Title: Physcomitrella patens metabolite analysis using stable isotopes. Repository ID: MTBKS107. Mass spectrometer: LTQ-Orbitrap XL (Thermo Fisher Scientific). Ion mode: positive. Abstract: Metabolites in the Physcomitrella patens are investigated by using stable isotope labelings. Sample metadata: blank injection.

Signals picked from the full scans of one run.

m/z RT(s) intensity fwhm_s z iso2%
490.817 16 1.2e5 9 - -
467.801 16 8.3e4 11 - -
508.828 16 7.6e4 11 - -
184.985 18 2.5e6 8 1 40
111.020 18 2.2e6 6 - -
112.018 18 8.6e5 6 - -
139.988 18 7.0e5 6 - -
167.013 18 5.7e5 6 - -
181.988 18 4.7e5 6 - -
141.983 18 3.0e5 6 - -
125.986 18 2.8e5 6 - -
111.522 18 2.3e5 6 - -
140.996 18 2.2e5 6 - -
140.962 18 2.0e5 6 - -
100.510 18 1.9e5 6 - -
175.119 18 1.7e5 6 - -
220.538 18 1.5e5 6 - -
113.017 18 1.3e5 6 - -
188.978 18 1.3e5 6 - -
102.034 18 1.1e5 6 - -
142.991 18 1.1e5 6 - -
112.520 18 1.1e5 6 - -
207.017 18 1.0e5 6 - -
226.012 18 9.3e4 6 - -
145.954 18 8.9e4 6 - -
325.113 18 8.7e4 8 - -
280.051 18 8.1e4 6 - -
151.035 18 7.3e4 8 - -
109.522 18 6.5e4 6 - -
241.052 18 6.4e4 6 - -
156.991 18 6.1e4 8 - -
354.932 18 6.0e4 8 1 -
444.288 18 5.7e4 6 - -
115.964 18 5.3e4 6 - -
343.924 18 5.2e4 6 - -
202.996 18 4.4e4 6 - -
185.983 18 4.2e4 6 - -
114.016 18 4.1e4 6 - -
187.981 18 3.8e4 6 - -
302.897 18 3.7e4 6 - -
228.007 18 3.7e4 6 - -
188.642 18 3.4e4 8 - -
153.993 18 3.4e4 6 - -
188.632 18 3.3e4 16 - -
181.014 18 3.3e4 6 - -
163.990 18 3.2e4 8 - -
188.636 18 3.1e4 16 - -
188.628 18 3.1e4 11 - -
188.615 18 3.1e4 8 - -
188.619 18 3.0e4 11 - -
315.929 18 2.9e4 6 - -
188.622 18 2.9e4 13 - -
188.639 18 2.9e4 18 - -
188.612 18 2.7e4 8 - -
138.980 18 2.6e4 6 - -
487.166 18 2.6e4 8 - -
188.645 18 2.5e4 11 - -
148.060 18 2.2e4 8 - -
313.905 18 2.1e4 10 - -
158.986 18 2.1e4 8 - -
188.605 18 2.0e4 8 - -
188.608 18 2.0e4 8 - -
188.652 18 1.9e4 6 - -
188.648 18 1.8e4 8 - -
188.603 18 1.7e4 6 - -
174.957 20 3.8e5 8 - -
223.988 20 2.6e5 13 - -
201.976 20 1.9e5 8 - -
176.953 20 1.5e5 8 - -
215.983 20 1.2e5 6 - -
171.959 20 1.2e5 8 - -
195.993 20 1.1e5 16 - -
110.020 20 1.0e5 18 - -
119.014 20 7.8e4 30 - -
182.962 20 7.7e4 15 - -
203.971 20 7.3e4 8 - -
184.003 20 6.7e4 8 - -
835.533 20 4.9e4 11 1 -
217.979 20 4.4e4 6 - -
200.972 20 4.2e4 25 - -
178.949 20 3.6e4 6 - -
219.538 20 3.4e4 13 - -
224.988 20 3.4e4 10 - -
198.807 20 3.1e4 8 - -
188.626 20 3.1e4 13 - -
154.967 20 3.1e4 32 - -
649.219 20 2.8e4 8 - -
138.995 20 2.7e4 18 - -
188.630 20 2.5e4 11 - -
178.991 20 2.5e4 8 - -
859.533 20 2.2e4 9 - -
134.045 20 2.2e4 8 - -
130.522 20 2.2e4 18 - -
551.503 20 2.1e4 9 - -
723.516 20 2.1e4 6 - -
833.518 20 2.1e4 9 - -
198.978 20 2.1e4 6 - -
188.634 20 2.1e4 8 - -
829.282 20 2.0e4 8 - -
575.503 20 2.0e4 18 - -
